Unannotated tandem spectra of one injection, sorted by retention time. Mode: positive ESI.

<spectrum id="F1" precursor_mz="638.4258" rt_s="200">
<mass>59.062 297.122 309.208 354.192 464.982 526.180 543.035 582.261 603.099 638.423</mass>
<y>22 3 2 3 3 12 3 2 4 100</y>
</spectrum>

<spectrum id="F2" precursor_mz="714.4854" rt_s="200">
<mass>184.073 543.183 599.268 655.292 655.320 697.341 697.364 697.398 697.413</mass>
<y>100 33 28 7 29 78 48 22 7</y>
</spectrum>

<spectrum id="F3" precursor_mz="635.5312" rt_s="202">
<mass>59.062 337.204 355.215 373.227 564.405 575.198 575.394 582.420 593.460 600.429 617.418 617.450 618.454 635.535</mass>
<y>23 11 32 19 12 8 19 80 6 18 8 13 6 100</y>
</spectrum>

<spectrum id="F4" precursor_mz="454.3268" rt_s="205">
<mass>113.064 149.026 159.099 188.032 321.214 413.267 413.296 419.234 419.354 431.272 437.232 437.258 454.326</mass>
<y>4 17 2 26 3 100 4 3 4 2 3 2 56</y>
</spectrum>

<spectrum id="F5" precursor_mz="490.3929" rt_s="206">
<mass>59.062 100.113 166.050 208.098 209.117 237.162 260.158 371.242 412.325 430.328 432.346 445.264 448.343 490.393</mass>
<y>8 20 18 7 3 19 3 9 3 12 41 3 3 100</y>
</spectrum>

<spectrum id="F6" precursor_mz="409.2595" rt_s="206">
<mass>57.072 58.076 71.086 149.023 150.026 167.030 263.892 279.178 349.245 349.255 367.253 392.275 392.295 409.266</mass>
<y>6 4 8 100 58 19 8 24 21 7 17 34 28 19</y>
</spectrum>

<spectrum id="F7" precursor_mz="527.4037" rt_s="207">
<mass>230.933 319.080 319.163 421.195 527.406</mass>
<y>11 65 39 45 100</y>
</spectrum>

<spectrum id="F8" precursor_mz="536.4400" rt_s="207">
<mass>59.069 73.047 140.075 281.047 281.060 299.062 415.036 442.369 449.351 460.372 460.402 478.387 503.109 519.163</mass>
<y>7 8 5 31 5 5 18 24 6 46 10 100 20 14</y>
</spectrum>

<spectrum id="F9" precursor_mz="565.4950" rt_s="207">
<mass>88.115 189.163 442.381 460.354 460.382 478.385 509.185 565.498</mass>
<y>14 8 6 3 51 100 7 25</y>
</spectrum>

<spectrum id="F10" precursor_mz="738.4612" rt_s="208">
<mass>102.128 616.274 634.373 678.404 721.380 738.464</mass>
<y>7 2 3 1 2 100</y>
</spectrum>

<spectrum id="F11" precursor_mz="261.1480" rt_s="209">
<mass>56.970 98.976 99.979 140.005 141.006 158.010 158.924 158.997 159.970 159.997 160.043 177.008 200.022</mass>
<y>4 100 38 35 9 10 10 15 3 5 3 7 4</y>
</spectrum>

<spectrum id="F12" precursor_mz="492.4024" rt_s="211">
<mass>60.082 102.128 251.047 307.103 363.169 419.233 475.291 492.396</mass>
<y>5 100 16 21 28 28 54 34</y>
</spectrum>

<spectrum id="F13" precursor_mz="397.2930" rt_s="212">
<mass>114.135 149.023 150.027 155.032 173.044 216.951 256.964 262.153 285.163 303.173 337.241 379.293 380.215 397.293</mass>
<y>5 21 16 17 31 10 27 6 14 6 29 5 20 100</y>
</spectrum>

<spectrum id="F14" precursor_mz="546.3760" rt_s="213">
<mass>119.087 133.066 133.103 177.090 263.132 337.870 371.251 391.395 423.960 427.305 434.195 511.362 529.357 529.381</mass>
<y>5 38 6 100 6 11 8 5 10 40 5 8 13 12</y>
</spectrum>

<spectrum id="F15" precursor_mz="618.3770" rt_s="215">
<mass>59.066 88.113 149.023 184.067 454.169 483.328 506.188 582.373 618.379</mass>
<y>2 44 3 1 2 5 1 2 100</y>
</spectrum>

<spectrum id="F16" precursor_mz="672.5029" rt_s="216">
<mass>227.126 381.220 381.238 399.237 467.373 467.402 483.366 559.074 585.424 612.395 637.462 655.339 655.494 672.507</mass>
<y>15 19 6 41 31 11 26 10 6 5 46 10 9 100</y>
</spectrum>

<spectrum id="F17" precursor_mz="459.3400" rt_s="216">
<mass>69.044 259.063 338.964 338.976 371.185 441.237</mass>
<y>14 27 100 21 22 35</y>
</spectrum>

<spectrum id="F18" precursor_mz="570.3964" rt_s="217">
<mass>159.115 333.314 361.305 405.335 415.327 433.322 465.369 475.336 489.461 535.369 553.336 553.367 553.482 570.393</mass>
<y>14 15 21 33 17 17 45 36 24 22 19 87 19 100</y>
</spectrum>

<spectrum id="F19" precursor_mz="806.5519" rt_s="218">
<mass>184.072 414.274 415.259 415.277 416.210 670.492 700.405 746.510 772.512 772.552 781.967 789.535 789.563 806.555</mass>
<y>19 1 4 1 1 2 6 2 1 5 1 2 2 100</y>
</spectrum>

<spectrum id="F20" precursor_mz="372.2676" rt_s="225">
<mass>59.061 91.053 119.085 220.124 234.138 235.147 249.163 327.204 342.222 355.109 355.188 372.270</mass>
<y>3 3 36 27 6 100 4 4 2 43 3 97</y>
</spectrum>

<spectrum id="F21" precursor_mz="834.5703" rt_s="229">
<mass>184.075 219.174 336.190 526.298 576.267 632.329 660.395 688.395 688.424 714.393 716.462 761.489 772.520 817.549</mass>
<y>3 4 3 3 5 8 4 6 4 3 4 14 4 100</y>
</spectrum>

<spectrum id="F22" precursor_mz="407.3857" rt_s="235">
<mass>184.074 207.024 217.020 244.903 261.001 261.223 279.237 282.053 286.960 297.080 305.042 390.345 391.280 407.388</mass>
<y>18 13 92 21 15 22 15 30 51 26 16 18 18 100</y>
</spectrum>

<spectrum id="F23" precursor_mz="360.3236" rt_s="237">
<mass>105.036 105.070 122.095 156.972 163.075 214.953 232.968 325.198 325.230 325.296 343.104 343.152 343.219 360.327</mass>
<y>15 16 5 3 90 4 3 5 2 2 4 10 3 100</y>
</spectrum>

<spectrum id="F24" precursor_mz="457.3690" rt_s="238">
<mass>155.033 173.042 207.105 285.163 303.229 334.313 352.326 397.292 415.286 415.304 439.381 440.337 440.353 457.366</mass>
<y>7 15 4 10 15 6 5 56 4 9 5 8 6 100</y>
</spectrum>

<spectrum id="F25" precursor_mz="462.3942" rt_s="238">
<mass>73.046 137.061 165.089 341.017 399.359 403.359 414.370 427.354 429.093 444.381 444.405 445.121 445.372 462.395</mass>
<y>6 10 24 14 17 62 8 32 13 52 7 20 73 100</y>
</spectrum>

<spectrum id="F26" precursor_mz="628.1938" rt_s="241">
<mass>207.032 223.063 266.999 281.051 285.010 297.081 341.019 355.069 371.102 429.090 445.118 593.163 611.169 628.194</mass>
<y>6 24 16 21 4 8 17 100 100 18 27 5 5 54</y>
</spectrum>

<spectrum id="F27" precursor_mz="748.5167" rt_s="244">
<mass>184.071 219.175 341.091 358.120 391.280 506.188 507.202 562.244 563.261 619.323 675.369 730.523 731.430 748.511</mass>
<y>14 4 7 3 4 7 8 3 9 24 4 5 4 100</y>
</spectrum>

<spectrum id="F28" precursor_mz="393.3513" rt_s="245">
<mass>71.086 113.134 149.023 150.027 151.028 167.035 168.037 169.042 262.152 263.158 280.160 281.169 375.337 393.357</mass>
<y>3 5 100 87 51 9 14 7 4 4 7 7 7 32</y>
</spectrum>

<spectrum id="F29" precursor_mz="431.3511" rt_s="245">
<mass>151.077 165.055 167.069 173.097 174.149 175.073 175.151 177.099 181.087 189.093 193.087 297.275 298.278 431.352</mass>
<y>11 5 28 5 12 7 9 5 6 4 9 12 37 100</y>
</spectrum>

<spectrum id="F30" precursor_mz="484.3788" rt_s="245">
<mass>85.027 85.043 231.082 355.199 355.211 411.259 467.289 484.372</mass>
<y>4 3 20 11 24 49 13 100</y>
</spectrum>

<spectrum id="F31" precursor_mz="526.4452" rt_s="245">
<mass>88.113 88.123 89.063 133.089 136.070 239.154 327.196 369.339 526.440</mass>
<y>35 9 2 4 5 6 6 2 100</y>
</spectrum>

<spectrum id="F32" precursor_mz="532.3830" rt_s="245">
<mass>107.089 129.059 163.146 259.156 313.278 325.315 333.321 353.303 370.337 413.286 413.307 497.377 515.339 532.390</mass>
<y>9 13 7 26 10 47 32 8 50 58 26 100 20 66</y>
</spectrum>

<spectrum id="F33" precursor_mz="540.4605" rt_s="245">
<mass>102.125 285.041 327.202 462.320 487.217 522.411 540.467</mass>
<y>34 5 16 13 26 7 100</y>
</spectrum>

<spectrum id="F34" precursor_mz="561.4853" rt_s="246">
<mass>95.087 121.101 279.225 307.269 321.283 403.346 405.376 427.398 431.393 445.417 465.338 501.356 543.471 561.483</mass>
<y>1 1 4 2 1 1 1 1 3 2 5 2 11 100</y>
</spectrum>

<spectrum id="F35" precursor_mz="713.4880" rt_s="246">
<mass>163.111 219.173 299.122 300.131 472.209 528.268 632.471 640.390 651.212 653.380 677.484 678.443 678.479 713.480</mass>
<y>18 70 8 5 24 51 5 5 7 5 5 5 60 100</y>
</spectrum>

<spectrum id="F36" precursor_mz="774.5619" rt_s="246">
<mass>184.074 383.356 444.381 462.390 670.359 714.383 756.556 756.617 774.555</mass>
<y>18 3 4 7 2 7 100 6 62</y>
</spectrum>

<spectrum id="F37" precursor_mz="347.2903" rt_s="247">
<mass>139.000 287.039 287.156 287.227 347.288</mass>
<y>4 16 5 11 100</y>
</spectrum>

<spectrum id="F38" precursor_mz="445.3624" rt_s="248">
<mass>194.922 203.107 296.997 384.936 427.361</mass>
<y>68 46 28 32 100</y>
</spectrum>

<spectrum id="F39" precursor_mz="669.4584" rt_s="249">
<mass>119.085 120.090 219.174 237.163 238.167 279.091 413.272 414.193 415.212 596.356 596.378 652.362 652.375 669.463</mass>
<y>15 8 100 18 14 22 14 8 11 21 18 30 8 65</y>
</spectrum>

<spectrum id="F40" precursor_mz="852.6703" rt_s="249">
<mass>166.087 414.271 417.375 427.356 444.383 462.393 852.660</mass>
<y>2 3 2 4 70 100 22</y>
</spectrum>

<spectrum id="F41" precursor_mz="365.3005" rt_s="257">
<mass>55.054 89.118 109.103 138.958 156.967 172.980 201.015 217.021 261.000 262.927 304.928 305.106 348.206 365.302</mass>
<y>3 2 2 3 5 4 3 10 3 6 4 5 2 100</y>
</spectrum>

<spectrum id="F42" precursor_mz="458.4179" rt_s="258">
<mass>88.113 156.033 173.041 174.042 180.971 397.289 398.297 416.314 428.300 440.289 440.333 440.366 441.321 458.422</mass>
<y>52 9 29 12 6 6 100 23 9 7 7 14 22 8</y>
</spectrum>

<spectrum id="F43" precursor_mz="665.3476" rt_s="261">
<mass>119.085 133.063 175.129 235.152 237.164 275.162 279.118 315.135 411.182 429.183 441.200 531.276 545.248 665.346</mass>
<y>29 17 3 5 21 4 5 4 12 5 7 3 7 100</y>
</spectrum>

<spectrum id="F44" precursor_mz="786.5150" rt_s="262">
<mass>59.060 149.021 184.074 219.180 379.204 379.223 396.284 396.307 654.548 672.495 726.415 742.410 752.494 786.512</mass>
<y>3 1 12 1 4 1 3 3 1 1 3 2 3 100</y>
</spectrum>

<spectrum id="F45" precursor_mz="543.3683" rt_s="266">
<mass>332.901 333.021 483.261 483.340 483.387 499.275 525.401 543.363</mass>
<y>3 6 3 2 4 2 9 100</y>
</spectrum>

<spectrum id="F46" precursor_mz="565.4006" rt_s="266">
<mass>133.100 137.094 145.100 161.102 195.128 223.149 283.204 295.212 427.297 473.337 485.344 505.180 547.388 565.401</mass>
<y>3 3 4 4 4 3 7 4 9 4 9 3 4 100</y>
</spectrum>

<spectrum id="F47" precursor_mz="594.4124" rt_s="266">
<mass>119.085 184.073 263.238 279.231 391.285 443.307 457.288 487.057 513.454 559.468 577.381 577.415 577.492 594.411</mass>
<y>26 21 3 15 5 12 7 14 34 9 100 10 34 36</y>
</spectrum>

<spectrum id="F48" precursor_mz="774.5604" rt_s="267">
<mass>184.073 712.487 756.553 774.557</mass>
<y>26 3 78 100</y>
</spectrum>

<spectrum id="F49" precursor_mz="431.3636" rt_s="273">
<mass>138.052 165.066 248.931 313.125 326.974 371.226 414.359 431.363</mass>
<y>6 85 4 5 4 4 12 100</y>
</spectrum>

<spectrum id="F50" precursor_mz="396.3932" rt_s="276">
<mass>57.072 59.063 71.084 101.061 113.136 149.023 187.921 249.071 261.150 267.085 379.212 379.253 379.301 396.392</mass>
<y>8 31 6 15 5 100 10 20 14 6 54 6 9 11</y>
</spectrum>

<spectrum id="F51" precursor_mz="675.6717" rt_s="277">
<mass>125.003 184.072 185.079 186.075 186.086 321.322 338.337 490.261 615.404 615.425 615.449 657.513 658.465 675.666</mass>
<y>3 100 30 11 5 4 31 4 4 4 4 12 2 11</y>
</spectrum>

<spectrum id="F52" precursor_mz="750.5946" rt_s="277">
<mass>163.077 184.071 343.159 360.174 391.282 411.947 413.265 413.334 628.313 690.431 715.465 715.509 733.482 750.596</mass>
<y>3 8 6 10 3 3 100 3 3 4 12 12 5 6</y>
</spectrum>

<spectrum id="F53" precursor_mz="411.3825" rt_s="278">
<mass>67.058 81.071 109.102 127.113 149.024 150.028 151.026 169.050 267.271 351.183 351.341 393.378 394.299 411.388</mass>
<y>16 8 100 26 20 13 5 7 11 6 11 30 7 70</y>
</spectrum>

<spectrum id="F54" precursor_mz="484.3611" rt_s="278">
<mass>85.104 99.120 151.075 161.092 287.191 323.181 389.307 467.320 467.341</mass>
<y>13 3 13 9 23 6 7 15 100</y>
</spectrum>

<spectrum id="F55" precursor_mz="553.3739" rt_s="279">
<mass>145.100 151.040 153.047 169.052 211.064 295.241 323.254 371.289 379.325 386.287 417.334 477.355 493.340 553.371</mass>
<y>5 11 7 17 6 5 5 6 13 10 16 100 17 68</y>
</spectrum>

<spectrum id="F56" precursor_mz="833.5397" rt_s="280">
<mass>217.158 219.173 346.176 417.161 486.224 498.224 524.276 562.329 592.263 648.329 704.396 742.434 798.505 833.540</mass>
<y>4 17 3 10 3 3 7 4 18 11 7 5 7 100</y>
</spectrum>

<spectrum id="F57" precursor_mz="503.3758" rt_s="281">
<mass>69.074 83.087 111.113 123.126 137.060 167.085 205.123 289.285 307.298 336.212 443.345 503.373</mass>
<y>1 3 4 2 7 2 1 11 25 4 2 100</y>
</spectrum>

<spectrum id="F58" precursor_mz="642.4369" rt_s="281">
<mass>119.085 135.085 357.258 491.339 512.201 513.193 624.310 625.319 625.408 625.457 642.433</mass>
<y>31 4 2 4 4 21 6 71 100 2 26</y>
</spectrum>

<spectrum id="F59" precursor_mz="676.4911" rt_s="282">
<mass>86.098 124.997 184.075 185.072 676.485</mass>
<y>1 3 39 3 100</y>
</spectrum>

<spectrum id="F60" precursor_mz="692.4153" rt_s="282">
<mass>71.063 184.072 605.301 630.419 631.169</mass>
<y>17 54 98 100 50</y>
</spectrum>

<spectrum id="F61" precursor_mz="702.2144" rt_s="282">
<mass>223.064 267.004 285.025 297.076 315.082 325.001 341.015 355.071 371.099 429.091 445.116 643.272 667.174 702.213</mass>
<y>11 14 12 12 31 16 24 56 62 22 37 12 24 100</y>
</spectrum>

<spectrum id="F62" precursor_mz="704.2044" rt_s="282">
<mass>223.075 341.013 355.071 357.069 371.095 373.100 430.085 430.096 447.118 643.280 644.267 644.316 669.175 704.204</mass>
<y>24 5 31 31 38 42 17 43 32 28 35 21 14 100</y>
</spectrum>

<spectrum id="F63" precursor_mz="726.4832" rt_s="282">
<mass>184.079 186.080 460.185 644.283 644.299 644.315 665.434 685.233 709.454 709.475 726.483</mass>
<y>6 3 1 5 4 1 5 45 8 15 100</y>
</spectrum>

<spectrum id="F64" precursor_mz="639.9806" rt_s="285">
<mass>223.052 272.209 279.114 280.118 335.175 336.180 453.121 454.125 509.184 510.187 565.246 566.249 622.311 623.317</mass>
<y>7 4 5 4 5 6 6 10 15 41 5 32 100 7</y>
</spectrum>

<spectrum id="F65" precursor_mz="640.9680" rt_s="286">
<mass>223.052 224.055 280.118 336.181 337.184 454.124 455.128 510.188 511.190 566.249 567.253 622.311 623.316 624.322</mass>
<y>3 3 3 2 2 3 6 12 21 4 19 2 100 3</y>
</spectrum>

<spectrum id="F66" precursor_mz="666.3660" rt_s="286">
<mass>279.117 335.178 453.126 509.179 565.242 621.308 664.243 666.368</mass>
<y>2 2 5 14 7 80 2 100</y>
</spectrum>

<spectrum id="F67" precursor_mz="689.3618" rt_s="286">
<mass>69.047 184.077 628.298 628.340 629.291 629.322 645.345 647.312 647.332</mass>
<y>59 4 31 8 10 93 26 8 100</y>
</spectrum>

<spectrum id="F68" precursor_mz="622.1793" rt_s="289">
<mass>223.051 271.205 272.209 279.114 335.175 336.179 397.059 433.152 453.120 454.124 509.183 510.189 565.246 566.249</mass>
<y>39 17 9 25 22 10 10 14 37 20 100 81 56 58</y>
</spectrum>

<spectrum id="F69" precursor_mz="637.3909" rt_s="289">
<mass>223.051 271.207 279.112 335.177 453.120 509.183 565.249 581.245 620.289 621.308 622.293</mass>
<y>3 4 4 4 5 26 18 4 7 100 2</y>
</spectrum>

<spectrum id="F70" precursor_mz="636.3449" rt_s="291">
<mass>265.100 321.160 337.152 429.377 453.119 465.248 477.148 509.183 533.212 565.242 589.265 619.294 621.309 627.484</mass>
<y>6 6 14 4 2 5 2 5 4 5 6 100 29 4</y>
</spectrum>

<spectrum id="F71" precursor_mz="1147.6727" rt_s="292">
<mass>527.369 643.289 1147.666</mass>
<y>20 90 100</y>
</spectrum>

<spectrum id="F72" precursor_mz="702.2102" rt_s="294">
<mass>184.074 223.063 267.008 281.051 297.081 299.066 341.018 355.071 371.099 429.090 445.120 644.303 667.170 702.213</mass>
<y>7 18 7 18 7 5 28 64 56 41 52 13 11 100</y>
</spectrum>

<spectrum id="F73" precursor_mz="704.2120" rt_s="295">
<mass>184.073 355.070 356.070 357.065 371.098 373.105 430.086 431.080 445.115 447.118 643.301 644.290 673.906 704.207</mass>
<y>21 32 30 40 25 20 21 20 22 26 26 22 21 100</y>
</spectrum>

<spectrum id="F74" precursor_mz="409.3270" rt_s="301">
<mass>57.073 71.087 149.024 150.027 151.078 165.090 167.034 177.088 265.190 279.156 280.163 307.223 392.289 409.327</mass>
<y>7 6 100 44 5 5 15 4 5 4 10 4 44 28</y>
</spectrum>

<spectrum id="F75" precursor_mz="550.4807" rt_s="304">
<mass>88.115 109.102 207.036 274.103 286.102 308.136 326.146 369.121 490.266 491.314 508.277 515.307 522.356 550.481</mass>
<y>35 5 9 11 14 6 8 6 8 18 18 11 26 100</y>
</spectrum>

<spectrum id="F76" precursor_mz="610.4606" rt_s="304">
<mass>165.089 184.075 185.074 221.084 266.997 281.048 355.067 431.384 490.301 508.321 592.481 593.464 595.446 610.468</mass>
<y>9 6 2 4 4 3 16 25 3 2 3 19 4 100</y>
</spectrum>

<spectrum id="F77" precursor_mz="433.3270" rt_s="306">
<mass>57.068 71.087 85.102 85.121 127.147 149.024 433.321</mass>
<y>4 18 62 19 6 100 54</y>
</spectrum>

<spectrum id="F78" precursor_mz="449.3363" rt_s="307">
<mass>59.063 431.388 449.340</mass>
<y>72 14 100</y>
</spectrum>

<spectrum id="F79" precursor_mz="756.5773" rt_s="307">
<mass>123.117 184.073 189.166 217.192 264.055 285.270 514.461 545.490 545.512 638.451 639.452 739.465 739.958 756.579</mass>
<y>11 32 13 19 8 16 57 15 100 8 16 44 9 31</y>
</spectrum>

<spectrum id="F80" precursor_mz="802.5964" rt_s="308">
<mass>184.073 784.583 802.588</mass>
<y>21 86 100</y>
</spectrum>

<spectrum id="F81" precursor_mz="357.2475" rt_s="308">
<mass>57.073 79.059 118.927 136.940 162.947 180.957 184.069 225.127 236.236 240.030 262.258 264.260 348.245 357.250</mass>
<y>3 3 7 3 42 11 4 6 11 9 8 11 36 100</y>
</spectrum>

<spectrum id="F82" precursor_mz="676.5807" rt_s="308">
<mass>125.000 184.074 185.076 658.533</mass>
<y>3 100 26 4</y>
</spectrum>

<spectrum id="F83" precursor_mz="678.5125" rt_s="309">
<mass>86.099 125.000 184.074 185.076 186.079 622.469 660.525 660.561 675.530 675.556</mass>
<y>3 3 100 35 31 7 3 4 5 3</y>
</spectrum>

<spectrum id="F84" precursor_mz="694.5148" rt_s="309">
<mass>236.237 280.255 346.019 448.793 474.466 492.477 579.513 579.536 624.410 628.416 654.417 664.979 675.545 694.518</mass>
<y>1 2 3 2 10 10 1 3 2 1 4 9 1 100</y>
</spectrum>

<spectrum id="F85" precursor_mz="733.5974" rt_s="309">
<mass>184.073 414.299 657.526 675.541 733.588</mass>
<y>31 2 2 100 13</y>
</spectrum>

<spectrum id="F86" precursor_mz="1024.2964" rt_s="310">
<mass>184.072 638.436 638.471 639.477 673.371 675.545 676.548 687.025 697.523 698.521 698.553 778.553 1024.299</mass>
<y>17 10 3 6 1 41 27 4 44 11 2 4 100</y>
</spectrum>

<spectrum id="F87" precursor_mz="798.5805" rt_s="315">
<mass>113.133 149.024 167.034 184.073 261.149 279.158 391.285 408.311 780.553</mass>
<y>2 21 8 18 5 10 100 4 15</y>
</spectrum>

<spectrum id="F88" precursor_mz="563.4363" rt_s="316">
<mass>59.063 133.067 173.076 483.398 548.432</mass>
<y>100 10 28 37 20</y>
</spectrum>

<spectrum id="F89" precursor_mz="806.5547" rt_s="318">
<mass>184.073 222.087 354.133 537.343 550.353 603.540 606.421 621.429 650.438 661.466 706.464 724.545 748.551 806.552</mass>
<y>21 2 2 5 3 2 3 4 5 24 2 3 2 100</y>
</spectrum>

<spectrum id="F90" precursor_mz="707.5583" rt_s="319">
<mass>184.073 185.074 186.074 494.498 500.485 518.486 524.501 634.347 647.231 648.494 707.564</mass>
<y>2 1 1 3 5 1 19 1 1 27 100</y>
</spectrum>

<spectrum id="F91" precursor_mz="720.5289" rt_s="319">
<mass>184.074 262.258 280.263 346.016 398.186 461.788 500.481 518.492 650.439 654.412 680.429 690.992 695.471 720.531</mass>
<y>4 1 2 1 1 2 12 10 2 1 4 8 1 100</y>
</spectrum>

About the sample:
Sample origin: Homo sapiens
Run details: material: plasma; time: visit 4; clinical group: metabolic syndrome
Dataset: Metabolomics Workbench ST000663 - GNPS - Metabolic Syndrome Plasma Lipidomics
